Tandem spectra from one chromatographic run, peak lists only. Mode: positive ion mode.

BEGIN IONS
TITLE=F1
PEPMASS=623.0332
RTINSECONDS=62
289.942 6
331.954 12
351.960 7
393.971 20
413.976 12
415.973 14
455.987 17
457.983 6
475.992 20
477.987 34
540.004 98
541.006 14
558.017 32
623.030 100
END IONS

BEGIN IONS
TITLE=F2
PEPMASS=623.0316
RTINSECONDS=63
289.943 8
331.954 12
351.960 12
393.969 25
413.977 18
415.973 15
455.986 20
457.983 7
475.993 24
477.989 38
540.005 100
541.008 11
558.015 35
623.032 89
END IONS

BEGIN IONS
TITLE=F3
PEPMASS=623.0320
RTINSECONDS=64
289.944 7
331.954 13
351.959 9
393.970 22
413.976 16
415.973 15
455.987 22
457.983 7
475.994 24
477.989 40
540.007 99
541.010 12
558.017 34
623.033 100
END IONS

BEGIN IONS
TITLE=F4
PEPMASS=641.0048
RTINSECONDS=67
225.070 14
274.039 14
324.143 14
337.102 15
339.138 21
354.016 13
355.096 14
368.071 14
369.152 23
384.153 22
540.011 16
582.025 18
602.019 100
603.021 34
END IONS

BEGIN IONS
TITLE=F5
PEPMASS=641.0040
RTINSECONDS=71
168.011 17
215.100 16
234.997 15
307.112 16
339.134 24
352.085 19
369.126 16
384.184 16
445.066 18
455.988 16
538.015 22
602.028 100
603.030 37
604.044 19
END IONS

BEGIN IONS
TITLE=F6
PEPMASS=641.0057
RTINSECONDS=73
213.168 18
232.118 13
262.039 13
284.129 12
311.070 16
341.098 12
355.132 14
369.152 11
423.088 14
478.980 12
582.033 12
602.021 100
603.025 21
641.003 22
END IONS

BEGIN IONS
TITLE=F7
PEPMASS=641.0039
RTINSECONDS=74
169.098 11
225.076 11
290.987 11
295.113 11
324.078 12
335.033 11
340.202 11
356.174 12
371.099 12
381.058 11
439.084 12
477.992 14
602.021 100
603.021 17
END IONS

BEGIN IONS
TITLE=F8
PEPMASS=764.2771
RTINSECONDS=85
164.930 6
223.099 8
281.123 6
309.162 7
313.062 6
491.120 8
622.034 6
693.290 6
695.981 11
703.938 7
721.930 9
739.965 8
743.245 6
764.272 100
END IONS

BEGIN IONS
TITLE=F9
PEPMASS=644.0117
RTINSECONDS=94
116.076 6
253.144 6
271.006 7
295.091 6
307.162 8
309.135 6
321.137 6
373.325 7
389.200 7
525.180 6
539.997 14
602.023 58
602.944 6
644.007 100
END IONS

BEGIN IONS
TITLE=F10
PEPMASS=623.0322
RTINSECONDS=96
289.943 8
331.953 13
351.960 9
393.970 24
413.977 15
415.972 15
455.987 22
457.981 6
475.993 24
477.989 42
540.005 100
541.009 13
558.017 33
623.032 98
END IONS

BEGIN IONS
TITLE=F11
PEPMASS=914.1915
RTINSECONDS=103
289.135 5
291.120 6
291.157 6
292.153 5
293.103 10
293.128 11
293.172 100
294.179 13
295.154 10
295.187 12
592.810 5
622.036 5
644.010 30
646.013 5
END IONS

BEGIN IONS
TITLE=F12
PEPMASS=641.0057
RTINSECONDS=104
281.030 7
303.118 7
309.169 7
337.124 8
362.158 7
394.962 7
425.199 8
519.996 7
523.230 8
561.985 8
598.283 8
602.018 100
603.034 12
637.973 9
END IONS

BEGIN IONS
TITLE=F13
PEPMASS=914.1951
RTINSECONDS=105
136.079 6
291.122 5
291.159 7
293.106 15
293.132 6
293.170 100
294.108 5
294.177 17
295.180 13
332.042 4
350.123 4
392.999 4
644.007 37
645.020 6
END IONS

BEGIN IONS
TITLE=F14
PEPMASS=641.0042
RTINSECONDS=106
131.125 9
159.124 10
202.016 9
231.072 9
336.908 11
340.121 10
354.078 9
492.693 11
497.227 9
540.005 14
594.200 9
602.021 100
603.034 28
641.013 22
END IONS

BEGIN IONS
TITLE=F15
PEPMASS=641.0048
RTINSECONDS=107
233.071 7
255.071 7
361.122 7
377.187 7
379.142 7
388.086 7
402.081 9
410.147 8
450.150 7
523.314 8
539.988 7
601.928 12
602.014 100
603.039 15
END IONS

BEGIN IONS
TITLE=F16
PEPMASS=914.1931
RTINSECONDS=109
291.159 8
293.093 4
293.124 6
293.173 100
294.138 5
294.181 16
295.079 5
295.101 5
295.164 5
297.131 4
334.197 3
576.039 3
644.014 28
645.002 4
END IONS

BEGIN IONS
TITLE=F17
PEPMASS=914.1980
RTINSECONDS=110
136.084 4
238.148 4
289.145 4
291.159 9
292.167 3
293.098 22
293.174 100
294.177 20
295.112 3
295.155 7
296.190 4
437.168 3
571.511 3
644.017 18
END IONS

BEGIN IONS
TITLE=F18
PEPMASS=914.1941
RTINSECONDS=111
136.059 2
282.025 3
291.160 11
293.102 13
293.173 100
294.181 14
295.138 3
295.163 5
295.181 5
309.170 3
311.172 3
628.937 2
644.012 19
645.024 2
END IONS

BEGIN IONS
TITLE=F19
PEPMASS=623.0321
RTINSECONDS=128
289.944 7
331.955 12
351.959 8
393.970 21
413.975 13
415.972 13
455.987 20
457.982 7
475.993 24
477.989 39
540.005 100
541.006 11
558.016 34
623.032 95
END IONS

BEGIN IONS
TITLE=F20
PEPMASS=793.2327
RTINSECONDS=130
142.963 6
173.048 6
173.103 7
222.072 6
237.103 5
248.015 7
282.975 6
379.017 6
421.219 7
572.193 6
622.029 11
711.955 6
747.248 8
793.232 100
END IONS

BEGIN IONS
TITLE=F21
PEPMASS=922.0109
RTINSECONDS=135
298.136 4
301.071 16
302.069 5
303.119 4
303.168 5
305.138 10
487.819 4
500.533 5
518.045 4
518.144 4
603.771 4
622.025 6
790.004 4
922.010 100
END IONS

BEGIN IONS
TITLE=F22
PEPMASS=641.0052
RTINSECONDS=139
146.121 14
215.143 17
242.158 17
263.089 13
287.073 14
301.071 13
339.137 15
349.209 13
377.032 15
429.177 14
602.023 100
603.035 28
622.040 17
640.997 18
END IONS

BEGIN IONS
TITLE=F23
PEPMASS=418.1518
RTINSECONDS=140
145.101 16
159.082 25
171.120 25
173.132 22
187.115 18
199.116 36
201.126 15
203.070 48
217.124 24
221.083 100
235.039 17
235.133 20
245.117 31
277.091 16
END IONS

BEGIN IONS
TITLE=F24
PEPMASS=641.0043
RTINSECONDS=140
146.120 13
177.138 12
185.145 15
245.124 12
245.201 14
263.136 17
280.044 14
289.141 15
313.144 20
363.181 17
367.189 16
602.023 100
603.034 23
640.998 13
END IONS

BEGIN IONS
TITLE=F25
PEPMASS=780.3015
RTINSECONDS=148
187.109 6
251.042 6
256.057 6
282.047 9
284.065 6
347.099 7
348.095 8
364.091 6
365.103 7
380.096 8
381.094 6
510.195 8
778.311 7
780.298 100
END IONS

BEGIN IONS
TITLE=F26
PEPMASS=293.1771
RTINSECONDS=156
102.098 41
103.100 8
105.077 23
120.086 12
123.123 17
136.080 9
145.054 64
147.080 11
173.128 10
202.106 100
203.102 10
219.147 8
228.128 12
229.120 9
END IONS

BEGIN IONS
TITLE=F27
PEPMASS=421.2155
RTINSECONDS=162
98.101 8
113.110 6
120.084 8
136.082 9
144.105 77
216.124 6
220.105 10
221.096 10
244.119 14
255.138 6
262.129 100
263.133 16
401.156 5
419.170 14
END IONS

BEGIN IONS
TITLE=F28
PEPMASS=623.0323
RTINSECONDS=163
289.943 8
331.953 13
351.960 9
393.969 26
413.977 15
415.971 13
455.986 19
475.993 23
477.989 41
478.985 6
540.006 100
541.007 12
558.015 32
623.032 92
END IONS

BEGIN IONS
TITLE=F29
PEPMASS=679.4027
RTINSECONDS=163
113.065 23
182.120 19
209.128 11
212.141 18
227.140 25
245.151 12
323.207 14
324.193 10
339.189 11
341.216 25
549.343 20
550.330 11
567.346 21
679.403 100
END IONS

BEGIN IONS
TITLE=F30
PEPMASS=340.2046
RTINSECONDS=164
95.057 14
113.064 100
116.076 40
119.089 14
143.117 11
182.121 19
194.131 13
195.114 27
199.149 15
199.182 74
201.132 11
212.139 20
227.141 15
324.187 12
END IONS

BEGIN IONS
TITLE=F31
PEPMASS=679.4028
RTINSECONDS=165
113.063 24
182.116 28
195.117 14
209.126 20
245.153 16
323.204 19
324.193 15
339.189 15
379.209 13
395.246 13
549.341 21
550.320 17
661.388 13
679.408 100
END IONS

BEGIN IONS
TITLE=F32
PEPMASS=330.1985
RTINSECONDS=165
110.078 28
116.076 37
166.062 28
171.151 100
172.155 29
173.132 41
185.166 53
199.145 40
209.142 25
231.170 23
237.137 53
251.147 20
261.132 29
279.145 30
END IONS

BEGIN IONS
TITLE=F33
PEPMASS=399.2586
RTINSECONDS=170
116.074 36
118.091 27
143.118 28
151.044 18
157.136 100
158.139 17
171.112 18
185.126 59
185.164 21
199.114 18
199.181 15
221.082 15
229.159 15
397.199 18
END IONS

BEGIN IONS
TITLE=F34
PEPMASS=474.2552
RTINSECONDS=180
116.073 10
132.106 13
143.122 10
173.096 9
183.117 11
189.123 25
199.183 8
200.139 8
201.125 100
202.130 8
213.124 41
229.121 18
246.146 10
286.137 9
END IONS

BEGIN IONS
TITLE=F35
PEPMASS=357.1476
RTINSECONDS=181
141.105 22
156.106 32
171.120 23
175.080 27
177.094 14
183.119 13
189.130 19
199.113 23
201.126 100
203.074 43
217.125 25
221.083 55
222.084 15
245.118 26
END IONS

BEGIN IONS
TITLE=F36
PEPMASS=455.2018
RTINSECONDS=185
119.041 4
120.084 11
132.084 75
133.088 9
144.106 4
178.088 100
179.090 10
200.139 6
228.135 5
250.106 8
278.102 20
296.112 85
297.115 15
455.207 6
END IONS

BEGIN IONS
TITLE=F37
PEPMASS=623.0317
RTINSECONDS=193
289.944 6
331.953 14
351.959 8
393.970 22
413.976 15
415.972 14
455.987 22
457.982 6
475.993 24
477.989 39
540.005 100
541.008 11
558.016 33
623.032 91
END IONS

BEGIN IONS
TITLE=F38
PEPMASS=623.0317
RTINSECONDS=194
289.942 7
331.954 12
351.960 9
393.970 25
413.976 15
415.971 14
455.987 19
457.983 6
475.994 24
477.988 41
540.006 100
541.008 13
558.016 32
623.032 96
END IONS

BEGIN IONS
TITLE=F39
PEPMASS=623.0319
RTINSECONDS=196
289.944 6
331.953 11
351.959 8
393.971 21
413.976 14
415.973 14
455.987 20
457.980 6
475.993 22
477.989 41
540.006 100
541.007 11
558.017 35
623.033 98
END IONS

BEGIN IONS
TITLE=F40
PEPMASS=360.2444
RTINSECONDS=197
100.119 21
114.132 100
115.134 10
120.085 31
130.128 11
133.107 11
175.118 11
185.103 12
185.133 10
199.183 45
279.139 10
302.217 21
317.159 11
345.165 10
END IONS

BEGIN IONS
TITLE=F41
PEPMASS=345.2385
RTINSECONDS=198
114.096 4
114.132 100
115.135 9
120.085 19
142.090 5
175.119 16
181.106 5
185.105 9
233.166 24
261.162 9
271.179 10
288.205 11
289.200 4
329.179 4
END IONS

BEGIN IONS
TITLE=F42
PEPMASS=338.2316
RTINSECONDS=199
100.117 100
114.133 11
120.085 48
142.087 16
175.121 48
175.152 11
176.123 12
178.056 17
185.104 41
233.166 66
234.111 21
234.168 14
261.165 20
288.202 41
END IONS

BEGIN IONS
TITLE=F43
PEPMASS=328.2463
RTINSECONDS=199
100.120 40
114.133 100
167.107 15
175.114 15
179.109 12
184.005 14
185.099 16
185.170 12
199.184 20
213.167 18
227.177 32
233.122 12
243.088 12
281.166 13
END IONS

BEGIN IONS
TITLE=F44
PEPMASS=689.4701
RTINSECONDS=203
114.132 48
115.135 4
175.121 12
185.105 5
261.197 9
288.202 4
289.191 12
290.194 6
402.276 32
403.275 12
515.359 19
516.364 5
548.352 3
689.474 100
END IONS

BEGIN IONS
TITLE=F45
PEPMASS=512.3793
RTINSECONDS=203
104.112 6
114.096 3
114.133 15
120.087 4
183.153 4
199.182 21
201.122 4
201.162 100
202.165 9
227.178 23
228.181 6
233.166 3
374.238 5
509.271 4
END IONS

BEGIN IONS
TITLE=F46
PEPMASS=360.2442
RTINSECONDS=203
100.118 17
114.131 100
136.080 27
175.121 16
185.105 7
187.145 62
188.155 9
199.181 15
215.139 8
216.125 13
225.126 8
249.158 16
277.152 12
302.222 9
END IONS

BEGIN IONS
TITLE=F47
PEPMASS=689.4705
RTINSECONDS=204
114.132 80
115.135 5
175.120 13
185.104 9
210.153 4
261.194 10
288.200 9
289.191 29
290.195 4
402.275 36
403.278 13
515.356 17
516.358 7
689.472 100
END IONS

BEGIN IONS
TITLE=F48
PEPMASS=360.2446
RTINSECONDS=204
100.118 30
114.132 100
136.079 30
151.077 10
185.102 13
187.145 32
199.182 39
200.184 10
202.110 8
216.125 17
245.190 9
249.160 26
250.161 8
277.151 14
END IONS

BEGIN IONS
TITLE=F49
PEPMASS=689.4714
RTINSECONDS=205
114.132 78
115.136 10
175.121 16
185.108 10
261.196 14
288.204 9
289.190 22
290.190 5
357.221 6
402.274 44
403.278 12
515.357 25
516.360 10
689.472 100
END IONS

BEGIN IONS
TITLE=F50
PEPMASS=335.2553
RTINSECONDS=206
100.118 53
114.132 100
115.137 16
173.134 9
175.122 36
185.106 23
185.134 10
199.179 15
227.176 10
233.163 16
269.192 10
285.194 16
302.218 9
333.167 11
END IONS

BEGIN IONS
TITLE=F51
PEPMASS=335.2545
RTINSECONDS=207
100.118 29
114.132 100
115.134 6
128.148 8
175.122 13
185.106 14
199.185 13
227.177 14
239.140 6
285.187 9
287.193 7
288.199 8
302.218 9
333.205 8
END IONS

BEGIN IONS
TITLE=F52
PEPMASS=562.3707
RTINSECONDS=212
100.117 46
114.132 100
115.138 14
120.086 17
175.122 24
233.169 20
234.115 25
234.168 8
261.162 19
285.194 9
302.223 13
388.257 34
389.258 7
562.369 59
END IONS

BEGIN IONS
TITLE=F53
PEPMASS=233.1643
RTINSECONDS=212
121.033 8
128.069 15
131.090 10
133.106 10
143.090 15
145.103 8
149.024 14
150.055 10
151.037 9
161.132 9
165.056 7
178.005 8
178.051 100
192.068 47
END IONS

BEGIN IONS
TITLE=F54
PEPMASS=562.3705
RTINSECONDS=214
100.118 49
114.134 89
115.133 14
120.087 14
175.122 49
185.104 19
233.164 44
234.112 50
235.118 14
268.099 10
280.119 14
281.137 11
388.259 31
562.368 100
END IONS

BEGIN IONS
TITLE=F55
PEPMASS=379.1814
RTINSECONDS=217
109.107 9
149.133 9
166.051 12
178.052 25
220.098 100
221.102 13
234.115 26
241.161 8
271.170 9
299.162 18
377.156 13
377.197 10
377.224 9
379.177 19
END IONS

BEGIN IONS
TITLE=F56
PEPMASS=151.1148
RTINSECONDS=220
95.054 7
95.095 7
97.974 6
105.077 100
106.079 20
107.057 7
107.093 7
110.080 9
116.065 5
117.076 9
129.077 6
131.092 7
133.105 16
151.118 7
END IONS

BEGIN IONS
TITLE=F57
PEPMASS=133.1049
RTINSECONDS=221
103.058 8
104.065 6
105.076 100
106.077 28
107.056 7
115.059 11
116.069 5
131.091 7
END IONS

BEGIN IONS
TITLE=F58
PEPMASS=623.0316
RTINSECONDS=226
287.948 5
289.942 5
331.952 9
351.959 7
393.970 19
413.975 11
415.972 12
455.987 15
475.990 19
477.989 34
540.005 89
541.007 11
558.015 25
623.031 100
END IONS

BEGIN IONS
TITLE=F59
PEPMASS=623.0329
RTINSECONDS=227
289.941 5
331.951 13
351.958 9
393.967 23
413.975 14
415.969 14
455.984 21
457.978 6
475.990 19
477.985 37
540.002 100
541.003 11
558.012 33
623.028 90
END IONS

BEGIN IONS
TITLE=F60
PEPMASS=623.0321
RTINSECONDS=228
289.945 8
331.955 11
351.960 7
393.972 20
413.977 16
415.972 14
455.987 20
457.983 7
475.993 21
477.989 39
540.005 100
541.009 13
558.017 32
623.031 90
END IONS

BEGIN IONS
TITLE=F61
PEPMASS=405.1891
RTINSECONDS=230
95.090 10
107.095 7
145.103 10
175.079 8
199.149 7
235.091 8
237.159 7
241.160 6
263.136 8
341.186 6
368.226 7
389.191 8
403.165 12
405.186 100
END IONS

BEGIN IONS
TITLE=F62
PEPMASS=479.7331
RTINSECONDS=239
105.075 14
110.075 18
114.094 17
157.081 18
159.115 100
187.109 14
188.073 23
220.109 13
304.144 22
327.120 14
332.137 20
333.136 12
477.206 11
477.275 23
END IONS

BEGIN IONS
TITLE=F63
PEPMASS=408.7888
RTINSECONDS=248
100.117 30
114.132 100
115.134 9
120.084 10
233.165 17
234.168 7
245.152 6
261.163 13
288.201 11
298.188 5
302.219 12
388.257 24
389.265 8
407.202 10
END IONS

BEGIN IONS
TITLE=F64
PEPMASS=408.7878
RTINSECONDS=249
100.118 22
101.119 6
114.132 100
115.134 6
120.085 9
175.119 6
233.163 18
234.176 4
261.159 10
288.206 13
298.191 6
388.260 17
389.258 8
407.201 5
END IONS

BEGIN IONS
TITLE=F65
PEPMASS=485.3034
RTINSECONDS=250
114.133 100
120.088 13
175.127 9
185.107 9
203.074 16
221.081 24
221.117 9
233.164 14
235.134 11
275.166 10
289.190 10
335.195 10
374.241 12
380.149 17
END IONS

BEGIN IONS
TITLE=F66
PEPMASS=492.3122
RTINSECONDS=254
100.119 20
114.133 100
115.135 5
175.119 9
203.070 5
221.083 31
227.106 5
233.164 9
261.159 7
263.130 6
388.258 20
402.273 7
455.243 7
489.239 5
END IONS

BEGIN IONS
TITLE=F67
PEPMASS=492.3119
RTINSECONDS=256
100.117 23
114.133 100
203.072 14
217.124 19
221.081 47
233.164 17
235.132 15
245.117 11
293.103 11
311.113 18
355.107 32
388.260 21
402.271 11
455.247 11
END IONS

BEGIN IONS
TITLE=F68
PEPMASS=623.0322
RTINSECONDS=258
289.942 6
331.951 9
351.959 8
393.969 18
413.977 11
415.971 13
455.986 17
457.984 6
475.993 20
477.988 37
540.007 92
541.010 11
558.017 31
623.034 100
END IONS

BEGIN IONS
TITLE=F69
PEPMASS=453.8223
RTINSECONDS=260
183.151 56
185.167 53
197.131 19
201.161 100
202.164 10
211.145 91
212.149 12
213.161 47
215.177 10
298.211 15
310.210 11
324.227 80
325.233 12
409.282 25
END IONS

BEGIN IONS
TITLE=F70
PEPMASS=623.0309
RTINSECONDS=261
289.942 5
331.952 10
351.957 8
373.960 5
393.969 21
413.975 13
415.970 13
455.986 17
475.993 18
477.987 38
540.005 100
541.007 11
558.016 33
623.030 96
END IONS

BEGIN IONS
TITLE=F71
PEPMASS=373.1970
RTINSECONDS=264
123.043 7
145.074 11
159.117 17
161.100 11
172.125 10
179.112 8
202.108 8
211.090 11
227.137 8
269.932 9
311.107 10
357.203 25
371.190 9
373.195 100
END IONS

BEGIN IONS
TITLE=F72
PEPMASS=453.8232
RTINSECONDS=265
171.152 27
183.153 58
185.169 24
199.145 18
201.160 45
211.145 100
212.146 9
213.162 13
215.176 44
216.180 10
324.227 68
325.232 21
409.279 20
410.281 11
END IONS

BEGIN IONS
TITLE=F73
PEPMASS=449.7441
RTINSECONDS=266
157.078 24
159.113 42
171.112 10
188.071 26
245.116 10
270.159 88
271.165 15
298.149 42
299.160 10
302.151 18
411.242 16
441.191 16
442.204 10
448.229 100
END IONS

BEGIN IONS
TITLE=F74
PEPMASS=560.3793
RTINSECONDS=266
183.152 14
201.161 100
202.163 13
211.144 26
214.120 77
215.177 9
234.114 12
263.129 9
324.225 26
327.201 57
409.279 14
426.271 43
427.272 10
511.322 26
END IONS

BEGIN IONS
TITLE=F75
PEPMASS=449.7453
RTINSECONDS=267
157.080 40
159.090 16
159.116 93
188.072 32
269.112 18
270.162 100
271.162 29
298.156 39
302.150 31
327.112 14
411.240 31
412.252 14
441.190 18
448.227 44
END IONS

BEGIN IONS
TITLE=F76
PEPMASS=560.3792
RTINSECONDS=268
201.160 100
203.074 11
211.144 23
214.120 70
215.178 27
221.083 13
245.121 11
324.230 39
327.202 44
328.206 11
423.258 12
426.270 36
511.325 23
512.328 10
END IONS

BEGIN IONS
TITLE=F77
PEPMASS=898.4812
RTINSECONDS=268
270.157 41
298.155 47
299.157 12
302.150 84
303.155 13
411.236 75
412.239 12
441.191 13
486.205 13
712.380 100
713.381 38
714.376 11
785.395 13
898.478 30
END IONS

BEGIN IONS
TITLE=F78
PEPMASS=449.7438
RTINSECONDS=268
157.078 16
159.115 88
183.151 22
188.073 15
205.103 14
211.145 33
215.176 17
270.160 100
271.168 10
298.152 45
302.149 21
324.229 32
411.243 20
441.198 11
END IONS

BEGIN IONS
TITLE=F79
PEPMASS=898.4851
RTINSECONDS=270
211.147 21
270.159 61
298.154 66
302.150 79
324.232 36
409.277 27
411.237 81
412.241 32
415.232 41
486.214 19
680.431 26
712.382 100
713.387 45
898.485 34
END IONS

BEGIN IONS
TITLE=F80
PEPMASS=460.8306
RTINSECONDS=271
118.127 9
183.151 49
185.166 41
211.146 100
212.148 8
213.163 41
215.177 73
298.205 8
324.226 56
325.228 15
337.154 12
409.279 27
437.304 7
459.222 7
END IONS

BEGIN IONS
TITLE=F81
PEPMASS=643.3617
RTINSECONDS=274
159.083 3
185.097 26
186.098 3
203.108 14
204.110 3
267.172 7
285.148 5
285.181 2
313.179 100
314.184 22
315.185 4
331.190 62
332.193 15
333.193 3
END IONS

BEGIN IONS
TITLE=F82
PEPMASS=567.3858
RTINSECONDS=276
197.092 8
211.146 27
214.119 62
215.124 11
215.176 100
216.179 23
324.226 31
325.231 11
327.204 27
328.201 11
409.283 12
426.270 45
427.275 14
511.320 11
END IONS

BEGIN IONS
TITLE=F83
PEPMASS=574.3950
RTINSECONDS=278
118.128 6
183.150 6
211.146 13
215.176 100
228.135 60
324.227 25
341.216 38
342.226 12
371.183 6
409.279 20
440.285 34
441.286 7
525.339 14
526.341 6
END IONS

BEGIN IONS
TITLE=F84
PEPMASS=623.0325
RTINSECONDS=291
331.953 13
351.960 11
353.954 6
393.969 24
413.975 18
415.971 16
455.986 21
457.984 7
475.992 26
477.988 41
540.005 100
541.008 14
558.015 33
623.032 94
END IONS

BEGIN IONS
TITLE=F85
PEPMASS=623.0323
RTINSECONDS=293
289.942 7
331.952 10
351.959 9
393.969 22
413.975 14
415.969 14
455.986 19
457.982 6
475.992 24
477.988 37
540.005 98
541.007 13
558.015 35
623.033 100
END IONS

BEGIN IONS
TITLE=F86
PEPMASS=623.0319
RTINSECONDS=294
289.944 6
331.954 8
351.959 8
393.970 21
413.977 14
415.971 13
455.987 18
457.981 7
475.994 21
477.990 37
540.006 95
541.008 10
558.017 33
623.033 100
END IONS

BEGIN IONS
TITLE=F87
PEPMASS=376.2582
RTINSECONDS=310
125.076 2
208.146 3
209.130 16
210.131 2
218.130 6
219.114 2
275.176 8
292.201 24
293.187 16
294.188 2
302.186 31
303.188 5
358.247 3
376.258 100
END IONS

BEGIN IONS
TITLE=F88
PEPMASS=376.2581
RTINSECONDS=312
126.059 2
208.146 4
209.130 20
210.131 2
218.130 7
219.115 2
275.175 10
292.201 27
293.187 17
294.191 2
302.186 32
303.189 5
358.247 3
376.258 100
END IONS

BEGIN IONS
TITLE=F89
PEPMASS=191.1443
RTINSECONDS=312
103.059 8
105.073 2
107.055 100
108.058 14
121.069 33
122.073 3
131.055 1
132.056 2
133.067 2
133.103 1
135.084 7
145.068 3
146.075 3
149.099 8
END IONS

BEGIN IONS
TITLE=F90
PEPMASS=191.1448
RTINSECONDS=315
103.059 7
105.075 5
107.054 100
108.058 5
121.070 26
131.056 5
132.060 11
133.069 7
135.083 11
145.069 4
146.075 9
149.103 6
161.099 16
162.101 3
END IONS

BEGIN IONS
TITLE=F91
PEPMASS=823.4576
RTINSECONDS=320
128.074 4
185.092 4
257.114 100
258.116 11
266.151 5
284.160 10
285.162 4
342.200 13
343.204 4
369.212 15
370.196 73
371.201 16
455.249 49
456.255 10
END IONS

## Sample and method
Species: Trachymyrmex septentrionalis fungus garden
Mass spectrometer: maXis
Study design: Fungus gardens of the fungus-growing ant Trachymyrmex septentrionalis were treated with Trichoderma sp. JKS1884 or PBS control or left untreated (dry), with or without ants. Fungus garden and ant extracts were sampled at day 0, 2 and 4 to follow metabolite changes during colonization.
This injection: time: day 4; extract: dichloromethane:methanol 2:1; material: fungus garden; treatment: Trichoderma sp. JKS1884
Data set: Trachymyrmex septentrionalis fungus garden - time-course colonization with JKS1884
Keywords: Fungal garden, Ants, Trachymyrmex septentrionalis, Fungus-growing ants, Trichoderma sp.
